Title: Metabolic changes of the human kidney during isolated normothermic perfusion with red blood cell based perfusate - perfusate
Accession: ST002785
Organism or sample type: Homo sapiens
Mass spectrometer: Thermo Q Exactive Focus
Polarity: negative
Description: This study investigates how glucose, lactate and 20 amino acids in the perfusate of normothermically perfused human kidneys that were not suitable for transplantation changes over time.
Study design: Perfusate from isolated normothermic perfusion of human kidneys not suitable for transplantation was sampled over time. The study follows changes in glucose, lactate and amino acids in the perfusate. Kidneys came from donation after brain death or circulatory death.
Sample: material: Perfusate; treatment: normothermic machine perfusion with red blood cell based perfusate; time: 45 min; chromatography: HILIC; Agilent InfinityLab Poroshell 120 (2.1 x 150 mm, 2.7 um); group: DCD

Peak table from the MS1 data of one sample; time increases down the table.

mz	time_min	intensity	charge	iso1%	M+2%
118.999	11.81	1.1e5	-	-	-
639.006	11.82	2.3e5	-	-	-
195.935	11.82	2.3e5	-	-	-
172.901	11.82	1.9e5	-	-	-
570.800	11.82	1.9e5	-	-	-
252.943	11.82	1.5e5	-	-	-
995.328	11.82	2.1e5	-	-	-
465.041	11.82	1.6e5	-	-	-
730.805	11.82	1.3e5	-	-	-
123.022	11.82	1.2e5	-	-	-
272.887	11.83	2.0e5	-	-	-
548.844	11.83	1.3e5	-	-	-
201.412	11.84	2.0e5	-	-	-
357.909	11.84	1.6e5	-	-	-
534.870	11.84	1.5e5	-	-	-
85.029	11.84	1.0e5	-	-	-
287.077	11.84	1.0e5	-	-	-
115.076	11.84	7.8e4	-	-	-
199.957	11.85	1.9e5	-	-	-
111.009	11.85	1.7e5	-	-	-
350.778	11.85	9.7e4	-	-	-
180.900	11.85	1.9e5	-	-	-
145.098	11.85	9.5e4	-	-	-
663.853	11.86	1.1e5	-	-	-
348.865	11.86	9.7e4	-	-	-
79.966	11.86	9.7e4	-	-	-
813.963	11.86	1.3e5	-	-	-
149.009	11.87	1.1e5	-	-	-
165.040	11.87	1.1e5	-	-	-
313.355	11.88	1.0e5	-	-	-
177.040	11.88	1.9e5	-	-	-
164.895	11.88	9.6e4	-	-	-
166.975	11.89	1.4e5	-	-	-
87.045	11.89	8.0e4	-	-	-
585.971	11.89	9.3e4	-	-	-
312.965	11.89	8.8e4	-	-	-
172.901	11.90	1.5e5	-	-	-
195.051	11.90	1.3e5	-	-	-
360.957	11.90	1.1e5	-	-	-
791.327	11.90	1.1e5	-	-	-
879.306	11.90	1.0e5	-	-	-
320.062	11.90	2.0e5	-	-	-
626.836	11.90	1.8e5	-	-	-
171.139	11.90	1.2e5	-	-	-
714.819	11.90	7.1e4	-	-	-
201.413	11.91	2.0e5	-	-	-
162.893	11.91	1.8e5	-	-	-
234.975	11.91	1.5e5	-	-	-
193.911	11.91	1.2e5	-	-	-
116.071	11.91	8.5e4	-	-	-
294.890	11.91	7.6e4	-	-	-
446.027	11.92	1.2e5	-	-	-
294.998	11.92	1.1e5	-	-	-
276.880	11.92	8.7e4	-	-	-
96.960	11.92	9.9e4	-	-	-
129.092	11.92	6.8e4	-	-	-
312.900	11.93	5.8e4	-	-	-
196.914	11.94	2.7e5	-	-	-
252.944	11.94	1.1e5	-	-	-
123.021	11.94	1.0e5	-	-	-
270.908	11.94	9.6e4	-	-	-
164.895	11.96	8.9e4	-	-	-
88.040	11.96	8.6e4	-	-	-
348.816	11.96	1.1e5	-	-	-
160.892	11.97	1.1e5	-	-	-
360.957	11.97	6.7e4	-	-	-
302.836	11.97	5.1e4	-	-	-
171.103	11.97	7.4e4	-	-	-
902.748	11.97	4.5e4	-	-	-
165.951	11.98	1.4e5	-	-	-
313.355	11.98	7.9e4	-	-	-
156.895	11.98	1.7e5	-	-	-
465.041	11.98	8.2e4	-	-	-
366.044	11.98	7.3e4	-	-	-
394.858	11.98	5.9e4	-	-	-
350.749	11.99	1.3e5	-	-	-
171.139	11.99	8.5e4	-	-	-
349.099	11.99	7.5e4	-	-	-
160.893	12.00	7.7e4	-	-	-
308.877	12.00	6.6e4	-	-	-
452.842	12.00	4.0e4	-	-	-
128.951	12.00	3.8e4	-	-	-
217.002	12.00	1.0e5	-	-	-
78.956	12.01	1.2e5	-	-	-
585.973	12.01	4.6e4	-	-	-
182.093	12.02	7.6e4	-	-	-
111.020	12.03	5.1e4	-	-	-
118.999	12.03	4.5e4	-	-	-
393.856	12.03	9.8e4	-	-	-
161.046	12.03	8.2e4	-	-	-
157.005	12.03	6.8e4	-	-	-
394.872	12.03	4.6e4	-	-	-
307.876	12.04	1.8e5	-	-	-
633.842	12.04	1.1e5	-	-	-
173.281	12.04	7.5e4	-	-	-
176.656	12.04	7.2e4	-	-	-
394.857	12.04	4.3e4	-	-	-
612.756	12.04	3.5e4	-	-	-
193.911	12.04	1.1e5	-	-	-
172.901	12.04	1.1e5	-	-	-
